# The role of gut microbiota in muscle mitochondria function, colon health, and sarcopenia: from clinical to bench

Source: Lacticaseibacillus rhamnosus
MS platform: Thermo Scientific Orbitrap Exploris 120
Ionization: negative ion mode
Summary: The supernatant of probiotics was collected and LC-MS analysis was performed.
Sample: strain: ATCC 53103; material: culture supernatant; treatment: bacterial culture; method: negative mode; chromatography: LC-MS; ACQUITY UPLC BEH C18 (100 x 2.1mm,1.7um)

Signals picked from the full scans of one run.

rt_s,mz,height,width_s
220,683.3,6.4e4,7
220,253.2,5.4e4,5
220,617.3,5.3e4,9
220,438.2,4.7e4,7
221,111.0,1.4e6,5
221,113.0,7.9e5,3
221,201.1,7.9e5,3
221,548.1,7.8e5,3
221,470.2,6.7e5,3
221,640.3,5.9e5,3
221,403.2,5.0e5,3
221,296.1,3.1e5,3
221,610.2,3.0e5,3
221,540.2,2.4e5,4
221,592.3,2.2e5,4
221,558.3,2.0e5,3
221,311.0,1.9e5,3
221,452.2,1.8e5,5
221,543.2,1.8e5,4
221,315.2,1.8e5,4
221,144.1,1.7e5,10
221,235.0,1.7e5,3
221,769.4,7.7e4,3
221,718.3,7.4e4,3
221,92.0,6.4e4,10
221,94.0,6.2e4,15
221,136.0,5.0e4,9
222,313.1,8.0e5,3
222,387.2,4.7e5,4
222,243.1,3.5e5,4
222,614.3,2.0e5,5
222,1019.5,7.2e4,5
222,268.1,5.0e5,5
222,274.1,3.2e5,5
222,474.2,3.0e5,5
222,355.2,2.3e5,3
222,298.1,1.6e5,3
222,595.3,1.5e5,2
222,252.1,1.2e5,3
222,208.1,1.2e5,6
